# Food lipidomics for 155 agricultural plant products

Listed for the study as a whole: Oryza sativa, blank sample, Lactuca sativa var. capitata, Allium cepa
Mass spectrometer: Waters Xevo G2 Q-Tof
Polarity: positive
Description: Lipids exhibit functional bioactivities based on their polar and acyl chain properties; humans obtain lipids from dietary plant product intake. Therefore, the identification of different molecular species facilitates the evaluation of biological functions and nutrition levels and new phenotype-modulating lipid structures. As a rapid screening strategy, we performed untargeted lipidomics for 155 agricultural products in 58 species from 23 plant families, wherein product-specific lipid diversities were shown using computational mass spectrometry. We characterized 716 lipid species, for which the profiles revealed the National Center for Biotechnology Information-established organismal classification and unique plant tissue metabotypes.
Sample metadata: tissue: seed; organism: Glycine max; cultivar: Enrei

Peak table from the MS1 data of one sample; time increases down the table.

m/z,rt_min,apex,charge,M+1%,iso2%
199.094,0.88,6.2e2,-,-,-
146.979,0.89,1.3e3,-,-,-
251.183,0.89,1.0e3,-,-,-
295.182,0.89,9.0e2,-,-,-
195.103,0.89,6.7e2,-,-,-
272.153,0.89,5.8e2,-,-,-
137.096,0.89,1.1e3,-,-,-
213.147,0.89,8.2e2,-,-,-
237.147,0.89,7.7e2,-,-,-
267.167,0.89,5.6e2,-,-,-
255.162,0.90,1.3e3,-,-,-
271.156,0.90,8.1e2,-,-,-
195.099,0.90,7.0e2,-,-,-
101.061,0.90,7.4e2,-,-,-
119.092,0.90,7.2e2,-,-,-
237.152,0.90,6.4e2,-,-,-
243.123,0.90,5.9e2,-,-,-
391.284,0.90,9.5e2,-,-,-
227.198,0.90,9.2e2,-,-,-
239.130,0.90,8.6e2,-,-,-
197.154,0.90,8.3e2,-,-,-
153.089,0.91,1.2e3,-,-,-
253.146,0.91,1.1e3,-,-,-
283.156,0.91,9.1e2,-,-,-
229.111,0.91,7.5e2,-,-,-
181.126,0.91,5.7e2,-,-,-
244.158,0.91,8.4e2,-,-,-
253.182,0.91,7.0e2,-,-,-
127.077,0.91,6.8e2,-,-,-
181.085,0.92,1.1e3,-,-,-
215.127,0.92,7.8e2,-,-,-
285.173,0.92,6.6e2,-,-,-
223.133,0.92,6.3e2,-,-,-
184.108,0.92,6.3e2,-,-,-
262.166,0.93,8.8e2,-,-,-
197.005,0.93,8.1e2,-,-,-
193.126,0.93,7.7e2,-,-,-
165.090,0.93,6.7e2,-,-,-
213.141,0.93,6.5e2,-,-,-
251.124,0.93,5.8e2,-,-,-
225.112,0.93,1.3e3,-,-,-
169.121,0.93,1.2e3,-,-,-
199.175,0.93,6.6e2,-,-,-
243.129,0.93,6.3e2,-,-,-
225.183,0.93,6.0e2,-,-,-
269.250,0.93,1.0e3,-,-,-
243.159,0.93,8.8e2,-,-,-
251.192,0.93,8.4e2,-,-,-
276.146,0.93,8.3e2,-,-,-
179.109,0.93,7.7e2,-,-,-
190.960,0.94,1.5e3,-,-,-
171.147,0.94,1.0e3,-,-,-
269.175,0.94,9.6e2,-,-,-
225.152,0.94,8.3e2,-,-,-
241.108,0.94,7.2e2,-,-,-
229.198,0.94,5.9e2,-,-,-
229.147,0.95,1.6e3,-,-,-
228.199,0.95,1.4e3,-,-,-
260.150,0.95,1.3e3,-,-,-
197.116,0.95,9.9e2,-,-,-
211.097,0.95,8.8e2,-,-,-
190.956,0.95,1.3e3,-,-,-
271.154,0.95,7.7e2,-,-,-
295.218,0.95,6.8e2,-,-,-
103.956,0.95,6.3e2,-,-,-
170.093,0.95,5.7e2,-,-,-
311.289,0.95,5.6e2,-,-,-
139.051,0.96,1.1e3,-,-,-
269.139,0.96,1.0e3,-,-,-
253.142,0.96,8.3e2,-,-,-
151.145,0.96,7.0e2,-,-,-
199.170,0.96,6.3e2,-,-,-
237.161,0.96,6.0e2,-,-,-
195.136,0.96,1.1e3,-,-,-
199.097,0.96,8.7e2,-,-,-
139.074,0.96,6.8e2,-,-,-
115.078,0.96,5.9e2,-,-,-
220.151,0.96,8.0e2,-,-,-
391.285,0.96,6.3e2,-,-,-
135.119,0.96,6.2e2,-,-,-
151.096,0.97,8.6e2,-,-,-
197.125,0.97,8.2e2,-,-,-
318.189,0.97,6.9e2,-,-,-
199.132,0.97,6.0e2,-,-,-
157.087,0.97,1.2e3,-,-,-
297.250,0.97,8.0e2,-,-,-
228.140,0.97,7.1e2,-,-,-
304.178,0.97,6.9e2,-,-,-
137.099,0.97,5.7e2,-,-,-
228.195,0.98,1.5e3,-,-,-
123.079,0.98,1.4e3,-,-,-
187.097,0.98,9.1e2,-,-,-
262.163,0.98,7.0e2,-,-,-
185.083,0.98,6.7e2,-,-,-
195.122,0.99,9.4e2,-,-,-
245.139,0.99,7.8e2,-,-,-
153.130,0.99,6.9e2,-,-,-
253.179,0.99,6.6e2,-,-,-
241.141,0.99,1.7e3,-,-,-
253.146,0.99,1.1e3,-,-,-
153.092,0.99,9.4e2,-,-,-
185.117,0.99,8.7e2,-,-,-
297.168,0.99,6.6e2,-,-,-
297.243,0.99,5.8e2,-,-,-
269.248,1.00,1.3e3,-,-,-
293.172,1.00,5.7e2,-,-,-
193.145,1.00,5.8e2,-,-,-
274.165,1.01,1.3e3,-,-,-
181.122,1.01,9.3e2,-,-,-
246.167,1.01,9.1e2,-,-,-
119.090,1.01,8.8e2,-,-,-
294.208,1.01,1.8e3,-,-,-
255.157,1.01,1.5e3,-,-,-
267.122,1.01,5.9e2,-,-,-
188.960,1.01,1.4e3,-,-,-
304.167,1.01,8.1e2,-,-,-
285.174,1.01,6.6e2,-,-,-
229.108,1.01,6.4e2,-,-,-
243.160,1.02,9.9e2,-,-,-
228.129,1.02,8.1e2,-,-,-
251.192,1.02,7.2e2,-,-,-
304.172,1.02,6.4e2,-,-,-
201.112,1.02,1.2e3,-,-,-
288.180,1.02,8.7e2,-,-,-
111.081,1.02,7.2e2,-,-,-
452.319,1.02,6.2e2,-,-,-
171.132,1.02,6.2e2,-,-,-
243.130,1.03,6.7e2,-,-,-
256.166,1.03,1.0e3,-,-,-
187.132,1.03,6.8e2,-,-,-
185.080,1.03,6.5e2,-,-,-
151.116,1.03,5.6e2,-,-,-
195.135,1.04,1.2e3,-,-,-
139.050,1.04,9.5e2,-,-,-
179.107,1.04,8.2e2,-,-,-
197.119,1.04,7.6e2,-,-,-
300.180,1.04,7.1e2,-,-,-
109.065,1.04,5.9e2,-,-,-
213.110,1.04,1.2e3,-,-,-
267.159,1.04,1.1e3,-,-,-
269.175,1.04,7.8e2,-,-,-
253.180,1.04,7.6e2,-,-,-
239.131,1.05,1.5e3,-,-,-
167.108,1.05,1.3e3,1,19,-
109.103,1.05,6.0e2,-,-,-
255.192,1.05,8.4e2,-,-,-
241.148,1.05,7.9e2,-,-,-
251.164,1.06,9.6e2,-,-,-
255.121,1.06,7.4e2,-,-,-
297.238,1.06,6.3e2,-,-,-
295.186,1.06,5.9e2,-,-,-
239.128,1.06,1.2e3,-,-,-
274.166,1.06,8.0e2,-,-,-
341.201,1.06,6.6e2,-,-,-
215.165,1.06,6.1e2,-,-,-
157.079,1.06,5.7e2,-,-,-
251.188,1.07,9.4e2,-,-,-
221.118,1.07,7.4e2,-,-,-
163.077,1.07,6.5e2,-,-,-
293.173,1.07,6.3e2,-,-,-
143.071,1.07,7.2e2,-,-,-
391.275,1.07,6.1e2,-,-,-
209.151,1.07,5.9e2,-,-,-
228.198,1.07,1.7e3,-,-,-
185.114,1.07,1.1e3,-,-,-
262.167,1.07,1.0e3,-,-,-
169.121,1.08,8.1e2,-,-,-
243.124,1.08,6.3e2,-,-,-
103.958,1.08,6.0e2,-,-,-
205.087,1.08,1.8e3,-,-,-
139.079,1.08,9.3e2,-,-,-
280.159,1.08,9.2e2,-,-,-
255.124,1.08,7.0e2,-,-,-
185.079,1.09,6.1e2,-,-,-
258.129,1.09,6.0e2,-,-,-
262.161,1.09,1.2e3,-,-,-
269.139,1.09,9.8e2,-,-,-
251.128,1.09,8.0e2,-,-,-
255.232,1.09,7.9e2,-,-,-
151.111,1.09,7.6e2,-,-,-
185.084,1.09,7.1e2,-,-,-
139.052,1.10,8.6e2,-,-,-
248.147,1.10,5.9e2,-,-,-
199.169,1.10,5.8e2,-,-,-
187.095,1.10,5.8e2,-,-,-
239.167,1.10,8.6e2,-,-,-
253.144,1.10,8.6e2,-,-,-
237.183,1.10,8.4e2,-,-,-
294.207,1.10,8.3e2,-,-,-
155.073,1.10,8.0e2,-,-,-
227.166,1.11,5.6e2,-,-,-
274.162,1.11,8.6e2,-,-,-
391.289,1.11,8.1e2,-,-,-
223.132,1.11,7.5e2,-,-,-
179.109,1.11,6.9e2,-,-,-
195.102,1.11,9.9e2,-,-,-
225.146,1.11,8.5e2,-,-,-
111.085,1.11,6.4e2,-,-,-
157.129,1.11,5.6e2,-,-,-
197.156,1.12,8.5e2,-,-,-
225.152,1.12,7.3e2,-,-,-
193.148,1.12,5.7e2,-,-,-
276.177,1.12,9.3e2,-,-,-
179.107,1.13,7.3e2,-,-,-
241.220,1.13,6.9e2,-,-,-
121.102,1.13,1.1e3,-,-,-
267.123,1.13,9.8e2,-,-,-
239.159,1.13,6.9e2,-,-,-
182.191,1.13,5.8e2,-,-,-
101.061,1.13,5.6e2,-,-,-
188.960,1.14,2.0e3,-,-,-
209.118,1.14,1.3e3,-,-,-
225.113,1.14,8.7e2,-,-,-
241.143,1.14,8.2e2,-,-,-
219.173,1.14,6.5e2,-,-,-
272.152,1.14,9.9e2,-,-,-
129.104,1.14,9.0e2,-,-,-
134.119,1.14,7.9e2,-,-,-
257.211,1.14,6.9e2,-,-,-
111.083,1.14,6.7e2,-,-,-
287.140,1.14,5.8e2,-,-,-
171.149,1.14,1.6e3,-,-,-
251.172,1.14,1.4e3,-,-,-
195.106,1.14,1.2e3,-,-,-
251.129,1.14,6.9e2,-,-,-
276.147,1.14,6.2e2,-,-,-
280.166,1.14,6.0e2,-,-,-
149.932,1.15,2.0e3,-,-,-
246.170,1.15,1.2e3,-,-,-
267.151,1.15,1.0e3,-,-,-
267.166,1.15,6.2e2,-,-,-
213.149,1.15,1.2e3,-,-,-
170.133,1.15,1.1e3,-,-,-
239.166,1.16,9.7e2,-,-,-
155.067,1.16,9.2e2,-,-,-
137.097,1.16,1.1e3,-,-,-
171.105,1.16,9.1e2,-,-,-
301.147,1.16,7.0e2,-,-,-
255.196,1.16,6.9e2,-,-,-
288.180,1.17,1.1e3,-,-,-
260.151,1.17,9.7e2,-,-,-
197.120,1.17,9.2e2,-,-,-
181.085,1.17,7.0e2,-,-,-
285.136,1.17,6.7e2,-,-,-
205.083,1.17,1.9e3,-,-,-
237.149,1.17,6.4e2,-,-,-
173.082,1.17,5.8e2,-,-,-
115.077,1.17,1.0e3,-,-,-
127.076,1.17,9.9e2,-,-,-
273.166,1.17,8.5e2,-,-,-
187.131,1.17,5.9e2,-,-,-
283.147,1.18,8.5e2,-,-,-
195.142,1.18,7.8e2,-,-,-
201.117,1.18,7.1e2,-,-,-
220.150,1.18,7.0e2,-,-,-
280.163,1.18,6.4e2,-,-,-
205.091,1.19,1.4e3,-,-,-
255.158,1.19,1.2e3,-,-,-
245.135,1.19,6.7e2,-,-,-
185.080,1.19,6.0e2,-,-,-
255.200,1.19,5.9e2,-,-,-
109.065,1.20,1.0e3,-,-,-
243.123,1.20,8.6e2,-,-,-
239.128,1.20,8.2e2,-,-,-
227.204,1.20,7.9e2,-,-,-
391.283,1.20,7.0e2,-,-,-
251.158,1.20,6.2e2,-,-,-
227.199,1.20,9.6e2,-,-,-
213.151,1.20,8.0e2,-,-,-
257.137,1.20,6.9e2,-,-,-
253.145,1.20,1.1e3,-,-,-
165.093,1.20,8.0e2,-,-,-
255.193,1.20,6.8e2,-,-,-
155.072,1.20,6.1e2,-,-,-
318.197,1.20,6.1e2,-,-,-
253.181,1.21,7.8e2,-,-,-
195.102,1.21,7.6e2,-,-,-
137.094,1.21,5.8e2,-,-,-
171.103,1.21,1.2e3,-,-,-
211.097,1.21,8.7e2,-,-,-
119.093,1.21,7.6e2,-,-,-
179.109,1.21,6.1e2,-,-,-
237.184,1.22,9.0e2,-,-,-
225.153,1.22,7.2e2,-,-,-
234.135,1.22,7.1e2,-,-,-
299.258,1.22,5.5e2,-,-,-
221.111,1.22,8.8e2,-,-,-
251.129,1.22,6.4e2,-,-,-
215.131,1.22,6.0e2,-,-,-
215.164,1.22,5.7e2,-,-,-
123.081,1.23,1.5e3,-,-,-
251.192,1.23,8.6e2,-,-,-
129.101,1.23,6.2e2,-,-,-
241.213,1.23,6.1e2,-,-,-
271.188,1.23,9.4e2,-,-,-
226.179,1.23,8.3e2,-,-,-
123.116,1.23,7.4e2,-,-,-
134.119,1.24,6.2e2,-,-,-
139.073,1.24,6.0e2,-,-,-
195.127,1.24,1.0e3,-,-,-
255.123,1.24,7.3e2,-,-,-
195.105,1.24,6.3e2,-,-,-
157.089,1.24,1.3e3,-,-,-
244.156,1.24,1.1e3,-,-,-
197.118,1.24,1.0e3,-,-,-
113.060,1.24,9.8e2,-,-,-
153.091,1.24,9.1e2,-,-,-
181.123,1.24,5.8e2,-,-,-
317.208,1.25,5.8e2,-,-,-
277.216,1.25,1.6e3,1,23,-
253.142,1.25,1.1e3,-,-,-
269.175,1.25,8.8e2,-,-,-
265.216,1.25,7.0e2,-,-,-
211.169,1.25,6.4e2,-,-,-
391.282,1.25,6.3e2,-,-,-
318.193,1.26,9.3e2,-,-,-
139.053,1.26,7.8e2,-,-,-
302.198,1.26,7.6e2,-,-,-
219.180,1.26,5.6e2,-,-,-
129.096,1.26,9.6e2,-,-,-
243.121,1.26,7.1e2,-,-,-
228.196,1.27,1.8e3,1,23,-
190.963,1.27,1.2e3,-,-,-
171.147,1.27,1.2e3,-,-,-
199.167,1.27,8.2e2,-,-,-
241.143,1.27,6.7e2,-,-,-
288.217,1.27,7.7e2,-,-,-
171.154,1.27,7.1e2,-,-,-
293.202,1.27,6.6e2,-,-,-
258.114,1.27,5.9e2,-,-,-
255.195,1.27,5.9e2,-,-,-
227.202,1.27,1.0e3,-,-,-
290.161,1.27,7.4e2,-,-,-
181.120,1.28,8.0e2,-,-,-
195.103,1.28,7.6e2,-,-,-
209.082,1.28,6.0e2,-,-,-
316.285,1.28,2.2e3,-,-,-
311.150,1.28,8.1e2,-,-,-
257.140,1.28,7.2e2,-,-,-
279.106,1.28,6.3e2,-,-,-
269.144,1.28,6.0e2,-,-,-
181.087,1.28,5.8e2,-,-,-
185.116,1.29,1.2e3,-,-,-
246.174,1.29,9.6e2,-,-,-
213.148,1.29,8.4e2,-,-,-
165.094,1.29,7.3e2,-,-,-
295.220,1.29,7.0e2,-,-,-
316.282,1.29,2.2e3,-,-,-
223.134,1.30,7.1e2,-,-,-
301.140,1.31,8.8e2,-,-,-
149.932,1.32,2.1e3,-,-,-
259.189,1.32,2.0e3,1,29,-
225.113,1.32,1.1e3,-,-,-
151.101,1.32,8.7e2,-,-,-
141.092,1.32,7.8e2,-,-,-
260.152,1.33,1.3e3,-,-,-
229.144,1.33,1.2e3,-,-,-
246.171,1.33,1.0e3,-,-,-
115.076,1.33,9.0e2,-,-,-
195.135,1.33,7.8e2,-,-,-
130.161,1.33,7.2e2,-,-,-
271.193,1.33,7.1e2,-,-,-
255.160,1.34,1.4e3,-,-,-
245.135,1.34,9.5e2,-,-,-
181.126,1.34,7.9e2,-,-,-
272.188,1.34,6.6e2,-,-,-
271.155,1.35,7.8e2,-,-,-
265.146,1.35,6.3e2,-,-,-
165.089,1.35,5.8e2,-,-,-
185.083,1.35,5.8e2,-,-,-
195.122,1.35,5.6e2,-,-,-
103.955,1.35,5.6e2,-,-,-
239.126,1.36,9.3e2,-,-,-
151.095,1.36,8.8e2,-,-,-
304.172,1.36,7.8e2,-,-,-
272.151,1.36,7.6e2,-,-,-
318.191,1.36,6.7e2,-,-,-
281.169,1.36,6.1e2,-,-,-
150.027,1.37,8.6e2,-,-,-
193.122,1.37,7.9e2,-,-,-
206.092,1.37,7.6e2,-,-,-
273.178,1.37,7.5e2,-,-,-
299.264,1.37,6.2e2,-,-,-
227.199,1.37,1.6e3,-,-,-
139.053,1.37,1.1e3,-,-,-
244.151,1.37,1.1e3,-,-,-
199.101,1.37,6.7e2,-,-,-
155.071,1.37,6.3e2,-,-,-
169.124,1.37,5.7e2,-,-,-
111.083,1.37,5.6e2,-,-,-
260.148,1.37,1.3e3,-,-,-
213.113,1.37,1.3e3,-,-,-
228.195,1.38,1.4e3,-,-,-
153.091,1.38,1.0e3,-,-,-
209.117,1.38,1.0e3,-,-,-
213.151,1.38,8.6e2,-,-,-
245.140,1.38,8.4e2,-,-,-
391.277,1.38,6.9e2,-,-,-
137.093,1.38,6.3e2,-,-,-
262.165,1.38,1.4e3,-,-,-
